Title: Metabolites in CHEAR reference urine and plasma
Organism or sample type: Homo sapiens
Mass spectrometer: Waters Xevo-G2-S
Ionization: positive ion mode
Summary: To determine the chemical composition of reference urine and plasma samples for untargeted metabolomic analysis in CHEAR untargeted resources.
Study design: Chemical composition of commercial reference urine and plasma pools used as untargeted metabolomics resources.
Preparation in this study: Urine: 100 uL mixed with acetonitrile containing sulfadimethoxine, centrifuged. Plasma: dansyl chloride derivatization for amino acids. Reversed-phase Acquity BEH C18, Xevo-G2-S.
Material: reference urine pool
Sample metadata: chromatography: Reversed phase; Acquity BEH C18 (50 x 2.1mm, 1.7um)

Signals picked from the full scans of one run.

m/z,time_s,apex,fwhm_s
293.176,367,1.7e3,7
472.191,367,1.5e3,7
285.119,368,2.8e3,9
285.115,369,3.8e3,8
118.087,369,8.6e2,28
257.109,370,8.0e3,32
376.259,371,2.0e5,3
376.508,371,6.4e4,3
256.182,371,3.7e3,4
296.095,371,1.4e3,3
194.117,371,7.8e2,12
473.137,371,7.5e2,22
212.083,372,4.8e4,4
184.088,372,2.0e4,4
143.062,372,7.0e3,4
275.092,373,9.7e2,38
581.210,375,2.2e3,9
105.033,375,1.1e3,4
519.251,376,1.1e4,5
303.120,377,1.1e5,6
163.076,377,9.5e4,7
303.344,377,2.1e4,6
118.066,377,6.4e3,7
281.138,377,2.2e3,5
123.043,377,1.6e3,8
105.037,377,1.4e3,5
583.251,378,8.0e2,5
302.082,379,1.0e3,13
557.185,380,1.1e3,8
365.138,380,7.5e2,16
200.205,385,7.4e2,8
219.061,389,1.2e3,12
337.102,392,2.0e6,5
149.060,392,1.3e6,6
337.339,392,1.2e6,5
149.217,392,7.1e5,6
337.573,392,6.7e5,5
338.004,392,5.0e5,4
337.522,392,4.2e5,5
149.374,392,3.8e5,5
337.761,392,3.0e5,5
337.780,392,2.9e5,4
338.257,392,2.5e5,4
118.066,392,2.3e5,5
149.161,392,2.3e5,5
337.809,392,2.2e5,5
149.497,392,2.1e5,5
149.339,392,2.1e5,5
149.656,392,2.0e5,5
149.530,392,1.5e5,5
338.495,392,1.3e5,4
149.812,392,1.3e5,4
118.205,392,7.0e4,4
149.968,392,5.2e4,4
338.729,392,4.6e4,4
123.045,392,1.9e4,5
105.034,392,8.8e3,5
340.112,392,2.5e3,5
355.079,392,9.1e2,5
353.079,393,2.3e4,7
651.219,394,4.2e4,8
615.193,395,3.0e3,16
270.197,395,2.8e3,6
651.547,395,2.8e3,6
270.201,396,2.6e3,11
321.137,396,7.7e2,27
315.123,397,1.6e4,19
332.152,397,3.1e3,16
670.389,398,1.3e3,7
668.360,398,9.2e2,8
105.038,398,8.6e2,8
669.353,399,2.4e4,4
668.333,399,1.6e3,5
671.339,399,1.2e3,6
365.144,399,7.8e2,4
348.207,401,8.8e3,3
257.108,401,2.6e3,10
332.136,401,1.1e3,11
224.119,402,7.3e3,4
652.234,403,1.9e3,11
282.196,408,7.3e3,4
194.118,408,7.8e2,16
301.077,410,2.4e3,26
343.226,410,1.0e3,7
309.092,410,7.6e2,10
538.191,412,1.3e3,4
160.088,412,1.0e3,33
309.086,414,9.9e2,6
118.088,415,8.1e2,20
163.076,417,1.9e5,4
365.380,417,1.3e5,3
679.254,417,6.8e3,5
343.156,417,4.5e3,6
118.205,417,1.4e3,3
643.241,417,1.0e3,4
280.307,417,7.7e2,7
295.069,419,1.2e6,5
295.291,419,6.8e5,5
295.510,419,3.6e5,3
295.912,419,2.3e5,3
